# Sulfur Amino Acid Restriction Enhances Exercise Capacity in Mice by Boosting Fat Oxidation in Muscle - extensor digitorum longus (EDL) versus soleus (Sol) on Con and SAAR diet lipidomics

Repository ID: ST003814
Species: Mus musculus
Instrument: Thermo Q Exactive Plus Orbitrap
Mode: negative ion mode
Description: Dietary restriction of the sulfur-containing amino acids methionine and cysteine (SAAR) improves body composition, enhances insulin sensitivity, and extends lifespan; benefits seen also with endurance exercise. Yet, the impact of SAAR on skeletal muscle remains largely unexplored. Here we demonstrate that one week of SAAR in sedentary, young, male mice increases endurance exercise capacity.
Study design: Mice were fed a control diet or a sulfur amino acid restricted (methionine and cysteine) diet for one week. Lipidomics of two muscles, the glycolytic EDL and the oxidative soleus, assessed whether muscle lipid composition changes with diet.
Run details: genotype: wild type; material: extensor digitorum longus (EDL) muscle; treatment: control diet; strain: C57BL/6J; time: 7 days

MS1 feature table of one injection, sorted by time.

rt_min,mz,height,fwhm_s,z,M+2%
12.80,375.327,1.8e5,31,-,-
12.80,500.337,1.5e5,8,-,-
12.80,559.364,1.5e5,7,-,-
12.83,839.619,8.8e5,39,1,24
12.83,732.295,5.3e5,10,1,-
12.83,254.249,4.7e5,10,-,-
12.83,991.551,3.8e5,7,1,-
12.83,323.296,1.7e5,19,-,-
12.83,435.327,1.7e5,28,-,-
12.85,967.553,4.7e5,8,1,-
12.85,425.400,1.8e5,28,-,-
12.87,812.502,8.0e5,8,1,35
12.87,471.442,5.1e5,11,1,-
12.87,765.610,4.6e5,49,-,-
12.87,714.508,2.6e5,15,1,-
12.87,814.600,2.0e5,17,-,-
12.87,595.494,1.8e5,15,-,-
12.87,780.517,1.7e5,10,-,-
12.90,918.546,1.3e6,11,1,-
12.90,758.477,9.5e5,14,1,-
12.90,379.358,6.4e5,11,1,-
12.90,924.550,3.8e5,11,1,48
12.90,751.576,2.8e5,60,1,-
12.90,486.359,2.4e5,10,-,-
12.90,617.553,2.3e5,13,1,-
12.90,872.549,1.5e5,15,-,-
12.90,515.373,1.5e5,10,-,-
12.90,659.550,1.5e5,36,-,-
12.92,870.547,6.6e5,18,-,-
12.92,718.613,6.0e5,47,-,-
12.92,837.316,2.9e5,12,-,-
12.92,634.296,2.1e5,8,-,-
12.92,501.066,1.8e5,8,3,-
12.92,257.240,1.7e5,59,-,-
12.92,503.063,1.5e5,8,-,-
12.94,894.547,3.4e5,11,1,-
12.94,565.520,3.2e5,17,1,-
12.94,793.626,1.7e5,19,-,-
12.94,733.565,1.5e5,19,-,-
12.94,664.292,1.4e5,10,-,-
